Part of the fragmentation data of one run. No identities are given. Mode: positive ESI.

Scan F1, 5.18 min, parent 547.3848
547.3848|100.00
545.3667|24.22
545.2920|7.20
544.1629|6.40
529.3535|13.79
409.3056|9.19
370.1889|6.52
269.1162|10.75
262.0339|6.96
251.1496|18.20
239.1758|6.40
208.1265|7.27
198.0753|7.95
187.0755|6.34

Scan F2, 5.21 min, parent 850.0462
809.0004|34.16
807.9990|100.00
750.2961|7.49
731.3689|7.42
695.2640|7.63
660.3132|8.06
611.4278|8.92
589.5168|7.63
463.1876|9.42
425.1579|13.40
364.6864|10.41
283.1151|7.06
267.1195|7.35
240.2332|7.42

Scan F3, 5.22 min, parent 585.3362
585.3397|28.42
583.3337|18.15
465.2072|17.76
388.0945|25.39
387.0951|14.72
373.2190|24.11
372.2207|56.59
371.2207|100.00
331.1803|17.00
324.2166|52.78
285.1990|18.65
284.1885|16.63
202.1017|25.00
195.0846|20.94

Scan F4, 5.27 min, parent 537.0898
535.2952|13.35
519.3336|8.53
397.1469|7.66
379.2483|9.72
360.1250|7.27
341.8546|8.61
298.0459|10.98
291.9952|7.82
281.0396|28.52
280.0384|100.00
278.1086|8.37
276.0993|10.74
205.0995|7.82
186.0598|8.37

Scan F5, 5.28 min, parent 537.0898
535.3134|22.78
535.2593|30.88
502.2004|21.39
496.2466|22.38
477.3065|20.00
387.0237|20.00
343.1368|20.40
340.9271|19.60
322.1258|19.01
297.1535|29.52
295.2246|19.80
280.0399|100.00
260.1972|21.39
246.1413|19.21

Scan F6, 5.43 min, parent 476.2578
462.3559|7.78
441.2500|8.08
440.2330|7.86
395.1712|7.71
394.1773|18.38
391.2127|7.78
289.1526|7.34
269.0618|8.53
261.0897|8.45
245.1195|11.64
244.1113|100.00
237.1049|7.42
185.1003|8.60
184.1724|7.42

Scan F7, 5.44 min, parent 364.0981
267.1172|2.66
243.1000|2.53
232.1021|2.64
216.0730|2.79
215.0950|2.53
214.0910|16.36
213.0903|100.00
198.0632|6.68
195.0786|16.72
185.0958|16.93
184.0883|2.81
177.0693|4.43
171.0834|2.72
170.0719|3.92

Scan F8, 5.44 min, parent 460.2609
460.2637|13.78
413.2474|5.33
378.1726|9.05
362.2621|6.03
360.1706|34.74
337.2187|5.39
326.1843|5.17
324.2928|5.60
281.0768|5.92
254.0886|5.49
245.1126|18.58
244.1120|100.00
218.1075|5.76
213.0890|6.14

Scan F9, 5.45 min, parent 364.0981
362.2654|3.20
319.1717|3.09
309.1358|2.96
219.1228|2.66
215.0904|5.30
214.0958|14.04
213.0896|100.00
202.1109|3.55
195.0776|15.78
185.0943|18.21
183.0820|3.82
173.0580|2.85
170.0743|4.79
163.0535|5.78

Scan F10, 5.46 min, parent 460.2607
458.0879|16.67
447.2100|9.12
361.1758|20.19
360.1724|56.05
336.1972|11.38
326.1916|10.13
282.8808|8.73
245.1119|39.75
244.1105|100.00
219.1694|9.74
219.1120|9.74
213.1023|8.89
205.1092|10.13
181.1046|7.79

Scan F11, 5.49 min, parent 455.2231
455.2274|100.00
418.1269|14.03
346.1628|17.69
335.0563|14.94
331.1789|14.33
311.1990|15.09
291.0104|14.94
287.1442|16.92
255.0904|14.48
240.0274|16.61
229.1945|17.22
219.0820|15.25
209.1322|13.42
205.1030|13.87

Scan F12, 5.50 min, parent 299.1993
299.1985|100.00
285.1785|7.11
284.1761|30.64
253.1919|8.04
240.2307|11.16
239.1753|4.52
238.1681|3.42
211.1474|9.11
210.1396|1.95
198.1344|2.86
197.1306|16.25
195.1160|2.20
193.1203|4.02
185.1315|5.29

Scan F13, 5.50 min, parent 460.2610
460.2628|8.44
458.0867|3.62
457.2906|2.66
436.9365|2.84
361.1760|15.95
360.1720|45.68
326.1908|13.22
307.1533|2.57
246.1149|2.77
245.1141|26.29
244.1116|100.00
243.1193|3.35
213.0912|4.13
208.0861|2.72

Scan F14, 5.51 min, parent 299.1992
299.1985|100.00
285.1798|5.56
284.1791|21.56
253.1947|9.08
240.2312|12.70
238.1749|6.19
236.1536|3.09
211.1466|7.52
198.1361|5.73
197.1314|14.55
195.1174|2.90
193.1244|6.52
185.1315|6.41
183.1173|6.35

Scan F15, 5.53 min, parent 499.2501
499.2493|100.00
481.2993|3.11
419.1007|3.23
346.1373|3.81
345.2152|3.38
341.1776|3.23
339.1741|5.00
300.0823|3.58
288.1762|3.03
270.2444|9.19
255.1083|3.11
253.1046|3.43
251.1743|4.42
224.2375|29.47

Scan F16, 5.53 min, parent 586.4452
314.1189|2.15
300.2002|6.16
299.1978|38.23
297.1949|2.78
271.2431|9.93
270.2425|50.24
226.2380|3.31
225.2423|19.23
224.2371|100.00
207.2140|2.39

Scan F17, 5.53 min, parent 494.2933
435.2549|17.43
398.0982|16.77
391.1442|16.77
337.0615|16.61
334.1276|16.28
319.1415|20.03
271.2393|27.51
270.2454|59.42
266.1533|21.34
244.0644|20.36
229.1427|16.28
224.2379|100.00
217.1111|25.42
207.1098|15.31

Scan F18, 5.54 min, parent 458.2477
458.2442|8.86
378.1796|5.69
377.1694|23.30
376.1694|51.56
360.1672|4.44
358.1234|15.10
329.1073|3.22
326.1869|6.46
270.2469|5.00
267.1203|3.37
250.1037|3.22
245.1146|14.12
244.1123|100.00
213.0848|3.83

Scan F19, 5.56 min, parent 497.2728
497.2711|100.00
495.2779|25.17
479.3470|7.41
477.2515|7.82
393.2003|8.92
356.1441|8.37
330.1605|8.78
271.2509|9.60
243.1140|6.65
239.0999|6.99
224.2364|44.85
218.1152|6.99
186.1051|6.79
173.0901|11.11

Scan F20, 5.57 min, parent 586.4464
584.3387|2.14
557.3069|2.20
490.2761|2.07
299.2000|6.49
297.1810|2.12
271.2436|13.78
270.2429|72.07
270.2101|2.05
226.2429|2.34
225.2407|14.20
224.2373|100.00

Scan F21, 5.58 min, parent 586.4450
561.2999|6.40
558.3369|6.40
550.1698|6.51
347.1630|6.88
326.2037|6.25
315.1928|7.52
300.2097|7.25
271.2466|11.07
270.2416|81.10
233.0946|7.62
227.2152|12.87
225.2399|16.15
224.2363|100.00
209.0882|6.25

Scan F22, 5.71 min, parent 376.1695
376.1704|15.27
358.1729|2.90
321.0539|2.41
279.1714|2.39
271.2100|2.45
267.1040|2.54
258.1238|2.35
245.1154|19.84
244.1117|100.00
242.0956|2.50
230.1069|3.50
229.1018|5.89
228.0949|3.27
217.0945|5.57

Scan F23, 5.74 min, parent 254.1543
254.1571|100.00
240.0909|20.45
239.0212|16.15
237.1647|13.29
237.0405|17.18
226.1275|18.41
221.1817|20.65
212.1140|14.72
198.1366|17.99
197.0360|21.68
194.1049|13.70
184.0878|14.72
179.0832|13.70
173.0933|12.88

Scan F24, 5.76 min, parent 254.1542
254.1523|100.00
242.9872|6.38
240.0927|6.29
239.0373|3.01
216.0796|6.02
211.0603|7.76
197.1328|6.02
178.0838|10.22
173.0982|5.38
173.0547|8.48

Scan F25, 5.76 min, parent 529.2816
529.2750|8.76
380.2221|6.75
305.1778|6.36
294.1428|32.18
279.0095|6.43
278.1446|7.46
277.1334|14.73
276.1354|100.00
275.1728|8.63
264.0828|7.98
260.1565|6.29
256.2621|7.01
254.1505|9.15
218.1116|6.43

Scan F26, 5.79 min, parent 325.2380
325.2388|100.00
323.1691|11.63
296.3436|10.65
294.2295|10.77
294.1455|9.91
293.2155|12.48
268.2640|52.39
265.1171|10.77
249.1851|10.53
243.1733|25.71
241.1784|20.19
231.0989|15.92
208.2078|13.46
195.1153|10.28

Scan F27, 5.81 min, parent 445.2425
445.2455|63.48
401.2145|16.00
364.1740|20.31
345.1512|70.17
273.1689|15.89
256.1611|31.69
255.1590|98.97
244.1081|24.21
218.1143|26.76
217.1074|100.00
211.1314|23.39
199.0969|15.08
174.0826|18.66
173.0824|72.61

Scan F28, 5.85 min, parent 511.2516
511.2508|100.00
508.2750|3.75
464.3114|4.01
463.2841|3.75
374.2194|4.23
289.1118|3.78
271.1077|3.64
265.1661|4.01
260.1129|3.60
244.0850|3.56
238.2488|6.90
237.0966|4.71
207.1108|3.86
201.0990|8.46

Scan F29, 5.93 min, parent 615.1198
613.3870|7.44
449.1711|5.82
341.2055|5.96
340.1890|9.50
323.1700|8.06
320.0563|13.31
319.0540|100.00
317.2249|6.92
301.2083|5.92
297.0662|8.40
272.2546|6.54
227.2581|7.30
226.2524|32.50
214.9940|7.01

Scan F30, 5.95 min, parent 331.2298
285.2294|17.86
283.1537|12.26
268.2656|18.81
233.1894|85.25
229.1551|11.55
226.2547|100.00
225.1293|20.95
219.2149|12.62
207.1197|16.91
196.1358|12.26
191.1419|11.66
185.1324|16.78
181.0706|11.66
177.1262|20.84

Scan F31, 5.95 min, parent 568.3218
299.1993|8.24
298.0770|4.93
297.0720|25.54
273.2607|9.41
272.2562|34.08
253.1936|23.79
228.2609|5.75
227.2548|25.02
226.2524|100.00
215.9939|8.82
214.9928|61.33
211.1507|8.94
197.1293|8.20
171.1012|5.01

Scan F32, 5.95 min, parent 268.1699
250.0676|16.26
233.0930|19.57
226.2515|100.00
224.1264|15.88
215.0867|54.79
209.1555|11.82
205.1036|31.64
196.1230|11.69
194.1047|16.89
193.1042|13.22
193.0864|14.10
192.0877|11.31
191.9959|15.50
179.0839|20.32

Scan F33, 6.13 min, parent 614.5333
317.2132|3.69
301.2154|2.01
299.2756|14.66
298.2734|42.04
271.2038|2.62
254.2773|2.07
253.2720|18.46
252.2682|100.00

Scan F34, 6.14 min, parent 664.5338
662.3791|3.96
662.2553|3.87
661.3978|3.75
360.1569|3.10
351.1984|7.53
339.3441|4.52
317.2169|3.94
300.2776|3.37
299.2770|20.65
298.2736|61.18
283.2266|4.30
254.2747|3.05
253.2703|24.82
252.2669|100.00

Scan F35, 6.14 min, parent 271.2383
255.1629|9.23
254.1157|24.10
253.1660|17.05
245.0955|9.23
239.0907|15.12
226.2528|100.00
225.0768|13.07
221.2208|10.77
217.1006|10.64
210.1433|12.30
191.0859|16.15
188.1065|9.23
187.1473|11.54
185.0952|14.23

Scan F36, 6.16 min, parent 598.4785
299.2762|14.32
298.2732|38.77
283.2028|10.74
254.2747|3.75
253.2726|23.78
253.2000|3.01
252.2691|100.00
225.1197|2.01

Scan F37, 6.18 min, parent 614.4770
319.2206|2.94
318.2145|7.68
317.2120|37.67
300.2053|4.53
299.2771|11.75
299.2013|13.73
298.2744|54.25
281.1887|3.93
271.2066|4.41
254.1958|6.81
253.2717|17.99
253.1946|40.65
252.2689|100.00
211.1492|11.74

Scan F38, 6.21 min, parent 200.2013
200.2045|100.00
198.1826|9.59
173.0285|10.94

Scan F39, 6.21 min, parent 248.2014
248.2002|100.00
246.0627|12.77
231.0912|12.50
229.0994|39.36
228.0986|20.87
227.8096|13.29
221.0590|16.22
218.1015|15.30
217.1028|12.50
206.0367|22.07
205.0333|22.61
203.0810|15.43
191.0861|22.47
165.0717|18.21

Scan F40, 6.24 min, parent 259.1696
247.0777|16.99
244.1722|17.49
241.0988|20.20
231.1142|23.89
217.0909|100.00
211.1536|20.20
202.0733|42.85
201.1657|27.10
198.1423|20.69
191.0855|17.74
185.1002|19.46
184.0972|20.20
181.1048|34.47
180.0875|23.89

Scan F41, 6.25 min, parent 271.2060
269.2006|14.53
255.1107|15.92
252.1063|14.94
245.1668|12.99
226.2525|100.00
224.1499|23.61
220.0921|18.44
219.0286|13.97
211.0591|22.76
197.1858|12.15
197.1308|13.41
190.1196|12.71
188.1128|20.25
179.0907|12.71

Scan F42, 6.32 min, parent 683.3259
683.3220|100.00
667.3259|5.52
666.4492|4.52
665.4304|15.11
664.4299|39.79
605.3922|8.18
371.1583|5.79
370.2085|8.01
369.2394|4.82
369.1968|7.17
367.2332|5.07
367.1875|7.02
366.2896|5.29
313.1215|5.73

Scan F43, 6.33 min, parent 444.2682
444.2670|14.84
364.2013|6.34
363.1921|32.13
362.1893|100.00
244.1127|4.10

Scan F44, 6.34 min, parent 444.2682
444.2670|14.47
364.2009|8.78
363.1927|24.58
362.1894|100.00
244.1131|2.89

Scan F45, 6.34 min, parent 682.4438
682.4399|27.73
666.4409|18.69
665.4335|56.05
664.4346|100.00
606.3890|11.97
605.3915|23.43
541.4362|23.94
369.2638|12.12
369.2085|42.48
367.2497|22.56
367.1816|16.93
366.2961|31.10
365.2208|18.69
231.1717|12.41

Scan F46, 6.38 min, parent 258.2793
258.2768|100.00
256.2976|13.44
256.2640|25.20
256.1207|17.10
240.2693|32.81
233.0919|13.44
232.0828|16.49
229.1026|16.94
221.0126|12.21
205.0244|12.98
201.0527|17.10
185.1345|15.72
183.0424|16.33
178.0765|14.81

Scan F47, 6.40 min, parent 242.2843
242.2855|100.00
227.0805|13.57
216.0791|14.54
215.0802|19.53
210.1072|12.61
198.2128|10.94
166.0753|10.39

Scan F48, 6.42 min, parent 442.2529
442.2485|21.07
366.2386|5.56
363.1922|13.09
362.1878|45.92
362.1501|5.84
361.1793|28.00
360.1758|100.00
319.2018|7.03
303.0667|5.38
286.2469|4.93
271.1222|5.38
263.1315|5.33
244.1123|29.83
191.0894|5.52

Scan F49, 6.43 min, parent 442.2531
442.2531|32.93
379.2409|7.88
362.1884|48.85
361.1799|15.14
360.2280|6.27
360.1736|100.00
315.1407|6.71
245.1165|10.83
244.1107|20.98
241.0929|7.75
232.1258|9.78
232.0800|9.29
221.0995|6.95
205.1016|14.53

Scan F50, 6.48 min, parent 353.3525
353.3496|100.00
351.2894|16.97
337.3290|35.04
336.3213|54.96
310.2210|15.57
296.1318|16.20
280.2599|19.31
274.1852|17.12
251.2364|17.12
233.2237|19.46
229.1031|15.88
220.1261|20.71
217.1052|19.31
205.1075|22.73

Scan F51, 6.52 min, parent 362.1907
362.1902|100.00
360.2617|5.02
345.1270|5.49
300.2320|4.11
263.0699|6.98
247.1131|4.86
246.1270|7.45
245.1206|6.76
244.1110|5.16
230.1038|4.75
229.1044|14.78
219.1132|4.06
217.1035|6.57
202.0807|4.61

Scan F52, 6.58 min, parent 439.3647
439.3600|100.00
437.2505|9.36
423.3384|9.94
422.3388|18.73
418.2475|8.87
381.3242|15.80
380.3146|51.61
379.3260|11.08
353.2496|18.73
343.2054|17.35
336.3247|17.75
265.1583|39.89
247.2486|17.59
175.1188|25.17

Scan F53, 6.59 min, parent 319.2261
319.2245|76.42
302.2148|12.29
301.2226|19.81
274.2242|13.31
273.2194|41.28
263.1661|11.01
256.2107|10.78
255.2097|100.00
245.2232|10.55
231.2153|10.96
217.1585|25.51
213.1664|10.78
199.1438|11.51
191.1420|18.30

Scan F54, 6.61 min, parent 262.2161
262.2164|100.00
260.1300|11.19
248.1227|10.70
246.1259|8.70
243.1244|20.40
231.1122|13.18
230.1116|10.32
214.0877|11.19
213.0435|11.57
202.0758|14.93
185.0980|11.94
184.1900|8.70
184.0993|10.94
179.0271|20.52

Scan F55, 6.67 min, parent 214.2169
214.2185|100.00
210.1087|9.44
184.0852|5.42
181.9652|8.23

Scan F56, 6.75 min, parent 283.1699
267.1713|7.24
241.1346|6.38
240.0080|7.10
239.1786|8.65
237.1637|16.35
197.1305|7.10
195.1207|25.61
194.1054|29.05
193.1011|100.00
192.0944|6.70
181.0998|39.28
179.0828|9.55
178.0792|53.37
165.0675|7.38

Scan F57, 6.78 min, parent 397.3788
397.3806|100.00
380.3488|24.43
379.3178|13.75
362.3791|7.90
337.2108|17.94
321.1275|8.33
273.1108|9.40
261.0931|13.96
248.1243|8.69
233.0952|9.12
231.1172|24.00
231.0852|10.61
228.0776|9.33
217.1020|21.36

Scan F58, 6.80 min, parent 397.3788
397.3790|100.00
380.3456|36.35
379.3147|57.18
362.3370|29.20
337.2052|26.56
324.2894|29.37
319.1942|25.00
304.1299|25.88
249.0907|25.17
247.1163|33.57
245.1029|29.20
231.1134|26.22
219.0817|32.86
217.1059|42.82

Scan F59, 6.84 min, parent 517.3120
439.2680|9.99
340.1869|8.18
339.1804|31.71
329.2282|8.48
321.1855|5.44
299.1445|5.10
293.1852|7.24
239.1429|6.51
229.1424|55.08
221.0804|5.40
212.1341|17.92
211.1338|100.00
208.1223|5.27
193.1220|14.18

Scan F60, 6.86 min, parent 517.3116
515.2852|9.30
479.2005|8.80
341.1849|8.72
335.1759|11.97
285.0989|10.10
248.1166|9.59
243.1124|10.24
240.1833|8.72
229.1439|44.26
221.0778|9.81
212.1392|17.24
211.1337|100.00
193.1211|9.30
183.1201|13.62

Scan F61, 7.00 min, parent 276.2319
276.2329|100.00
260.1284|8.74
258.1374|8.46
243.1216|9.49
235.1631|10.90
229.1063|8.08
228.9744|8.08
217.1030|9.21
215.0823|9.49
200.1568|8.18
198.1906|8.93
192.9131|10.06
181.0616|8.27
179.0771|9.40

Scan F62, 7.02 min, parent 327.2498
327.2489|100.00
324.1388|18.07
309.1404|18.90
308.2903|30.40
298.0695|18.69
297.3064|19.71
279.2255|20.74
267.1772|21.15
255.2130|18.48
223.1472|30.18
211.1080|19.30
211.0783|17.86
203.1393|22.79
195.1390|25.88

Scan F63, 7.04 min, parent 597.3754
595.3695|11.36
595.3083|3.28
578.2589|3.09
569.3296|3.20
321.2291|4.14
321.1831|8.06
320.2270|25.95
319.2243|100.00
317.2074|5.37
302.1406|7.50
301.1416|40.67
231.0855|3.01
219.1119|3.38
209.1319|3.14

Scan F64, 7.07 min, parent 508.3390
425.2847|7.34
395.1852|7.20
357.1526|7.99
357.1160|7.92
354.3064|23.45
353.3050|100.00
334.1361|7.27
268.1413|7.79
267.1883|7.34
245.0932|7.40
244.1093|10.87
231.1162|8.51
216.0860|7.92
185.1334|9.63

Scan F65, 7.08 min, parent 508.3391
448.1887|5.22
358.1507|6.25
358.1197|5.55
354.3083|26.49
353.3035|100.00
285.1870|6.62
258.1347|8.03
231.1191|7.24
229.0996|12.71
223.1467|5.38
221.1349|5.88
205.1013|9.11
203.0783|7.78
196.1274|5.13

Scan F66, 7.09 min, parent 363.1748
303.1791|15.61
273.1626|14.28
253.1020|14.06
247.1147|19.71
233.1129|17.38
232.1179|22.49
232.0960|21.92
231.1145|100.00
230.1062|15.72
229.1006|34.23
227.0857|19.93
216.0857|19.15
209.1362|14.28
204.0863|14.06

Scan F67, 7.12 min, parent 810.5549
808.5313|35.72
807.9979|27.93
779.3935|25.10
751.4257|42.21
527.1977|100.00
429.1809|26.20
398.2642|26.20
292.2429|25.98
291.2303|77.69
289.2569|42.85
253.1439|30.52
247.2034|66.02
209.1199|26.83
177.1080|33.11

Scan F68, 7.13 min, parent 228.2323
228.2337|100.00
216.1001|4.94
215.0875|4.79
211.1467|6.67
201.0566|1.78
192.0939|3.76
173.0925|3.46

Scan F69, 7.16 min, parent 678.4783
575.2908|10.83
518.1886|10.33
389.1466|11.08
382.3869|34.84
381.3836|39.62
379.2014|13.94
359.2059|22.84
346.2719|15.37
292.2585|11.00
291.2287|100.00
262.2056|10.50
248.2081|18.73
247.2074|65.09
217.1631|13.44

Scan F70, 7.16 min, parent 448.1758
448.1786|100.00
414.7806|9.77
405.1920|33.84
404.1867|41.70
396.1423|9.87
366.2199|9.67
360.2570|9.67
288.0607|8.86
287.1976|9.67
233.0901|8.66
211.1101|11.18
197.0788|10.57
193.0396|10.37
187.1459|10.88

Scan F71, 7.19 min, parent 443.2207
382.2058|71.68
362.1799|41.87
331.1300|22.85
287.2018|19.37
273.0594|30.71
272.0568|100.00
268.1240|19.20
260.0770|19.74
247.0699|19.02
230.0759|29.25
229.0686|49.00
228.0695|19.56
210.0593|46.97
199.1488|25.42

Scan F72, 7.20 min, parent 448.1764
448.1770|100.00
446.3414|4.28
431.2598|3.55
428.3059|3.42
406.1884|5.10
405.1884|9.39
404.1883|78.71
375.1768|2.96
324.2213|2.68
279.2020|2.70
273.1747|3.62
245.1323|3.62
203.0821|3.47
196.1216|2.73

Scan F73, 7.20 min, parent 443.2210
382.2044|100.00
287.2020|30.13
273.0667|39.01
272.0602|79.69
255.1903|21.59
254.1717|21.96
247.2028|26.12
242.1843|27.59
241.1253|20.14
235.0261|20.87
228.0715|57.71
210.0607|75.49
198.0599|23.23
184.0400|44.46

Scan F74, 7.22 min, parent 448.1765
448.1765|100.00
406.1960|2.83
405.1921|11.88
404.1871|58.20
389.2457|2.03
327.2348|1.86
257.1445|1.78
255.2092|2.22
232.0451|2.91
213.0563|1.81
211.1508|2.31
185.1317|1.84
174.1438|1.88
173.1270|2.11

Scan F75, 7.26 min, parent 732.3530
450.1775|4.41
449.1790|16.50
448.1762|100.00
435.1944|2.37
407.1959|2.15
405.1949|3.40
404.1874|25.34

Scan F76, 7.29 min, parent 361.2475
357.1711|16.80
343.1424|15.12
256.2111|12.84
255.2114|81.64
253.1974|22.23
245.1026|12.84
234.1592|25.98
233.1555|100.00
229.1030|17.69
215.0844|14.43
199.1495|26.98
194.1230|16.60
185.1321|69.19
173.1325|72.31

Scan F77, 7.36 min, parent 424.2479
424.2519|100.00
422.2271|11.77
378.1582|8.43
344.0949|13.99
299.0619|10.41
262.0430|8.35
262.0102|11.13
235.1536|7.79
234.0206|7.87
220.1158|14.07
207.0022|8.03
201.2058|8.18
189.0773|8.03
184.0426|8.35

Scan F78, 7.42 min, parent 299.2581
283.1995|21.33
282.1109|30.44
279.2023|18.70
265.1891|22.72
255.2080|20.56
253.2746|46.22
253.1960|35.08
252.2693|100.00
223.1073|23.03
213.1664|35.08
199.1484|33.37
185.1349|54.74
183.1150|29.98
173.1351|63.38

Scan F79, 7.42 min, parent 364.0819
364.0834|61.04
347.1553|13.40
286.0375|100.00
261.0220|16.28
260.0231|46.09
247.1148|15.88
237.2063|16.39
236.2001|52.59
232.0879|24.63
231.0816|17.93
216.0886|20.00
215.0824|26.71
205.0996|15.77
183.0824|19.90

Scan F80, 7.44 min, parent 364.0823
364.0796|32.54
305.1344|13.37
286.0367|33.67
260.0186|19.27
247.1483|16.89
247.1165|13.57
245.0958|23.52
236.2011|100.00
231.1140|39.89
231.0807|43.53
218.1884|17.10
215.0864|19.79
203.0865|20.52
202.0813|19.90

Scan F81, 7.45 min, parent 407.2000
407.1966|38.56
404.3600|29.99
404.3251|46.78
390.3107|23.75
345.3448|36.59
330.1449|19.46
329.1622|24.64
303.1345|100.00
299.1788|20.18
251.1063|94.45
240.1117|23.03
225.0889|74.98
221.1295|27.84
185.1393|21.24

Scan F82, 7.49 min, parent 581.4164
579.4163|9.12
579.3297|15.48
341.2101|8.65
338.1678|8.31
325.1973|8.51
324.2019|44.80
323.1976|100.00
322.2693|12.50
321.2368|9.26
281.2055|38.38
275.1866|12.37
253.1324|8.92
235.1056|11.55
231.1116|10.34

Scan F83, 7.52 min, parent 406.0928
406.0926|24.82
315.0384|26.25
302.0285|7.21
296.0746|6.20
271.0787|15.87
241.1173|14.75
240.1143|100.00
239.1068|55.18
225.0898|16.03
224.0840|8.18
212.0534|10.93
209.0963|25.02
208.0882|8.74
194.0723|5.66

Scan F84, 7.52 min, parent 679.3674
679.3655|100.00
677.3690|1.25
676.4238|1.85
666.4487|5.27
600.2894|1.39
381.2031|1.31
377.2625|3.56
376.2443|8.28
359.1907|1.50
350.2785|1.37
326.2482|2.16
323.1927|1.72
298.2815|1.27
283.2621|4.37

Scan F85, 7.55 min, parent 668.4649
666.3896|8.04
665.3657|12.38
652.4659|9.80
651.4606|38.92
650.4514|100.00
634.4567|7.63
633.4437|28.42
632.4416|97.51
615.4418|9.25
614.4368|13.71
547.3516|10.43
348.2863|7.56
321.2336|9.29
283.2624|9.36

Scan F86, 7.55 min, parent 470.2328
470.2302|100.00
468.3542|12.60
468.2551|13.01
443.3210|9.08
377.1939|11.21
350.3481|13.67
311.1633|10.15
307.6844|9.66
273.1722|10.06
245.1050|11.79
244.1110|9.25
207.1128|15.80
199.1464|9.99
180.0779|9.66

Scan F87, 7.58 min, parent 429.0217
264.0312|7.04
263.0372|14.39
262.0353|100.00
234.0399|8.46
167.9947|12.52

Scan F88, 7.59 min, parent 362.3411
362.3457|100.00
285.2229|30.76
283.2622|43.29
280.2639|40.06
257.2256|66.36
247.1094|54.00
246.1062|29.52
245.2337|36.13
245.0922|52.59
233.1305|29.69
233.0962|83.01
229.1011|49.02
228.0959|30.42
217.1031|40.80

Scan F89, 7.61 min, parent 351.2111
295.1509|21.04
233.1354|23.45
231.1163|25.98
221.0916|25.61
219.1205|43.09
218.1093|21.80
217.1002|100.00
215.0866|16.86
207.1204|25.73
206.1085|23.45
204.0917|27.76
202.0776|26.37
195.1137|17.75
195.0923|17.75

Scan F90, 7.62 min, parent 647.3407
647.3403|100.00
645.3824|3.80
645.3072|5.22
644.3475|3.18
527.3853|2.41
360.1865|4.21
349.2607|2.74
349.2298|3.18
348.2847|4.21
347.2594|5.27
347.1883|2.63
343.2286|2.57
292.2364|2.87
231.1192|3.01

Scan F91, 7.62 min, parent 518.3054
501.4400|22.46
440.2719|11.71
415.2455|22.00
414.2404|100.00
391.2079|9.11
336.2043|11.86
311.1909|11.94
310.1859|46.90
287.1386|11.16
245.1009|9.35
233.1503|9.66
231.1215|11.94
228.0957|9.19
188.1451|36.45

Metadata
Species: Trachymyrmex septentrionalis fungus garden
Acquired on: maXis
Extract: dichloromethane/methanol
Material: fungus garden
Method: C18 reversed phase, ESI, maXis Q-TOF
Project: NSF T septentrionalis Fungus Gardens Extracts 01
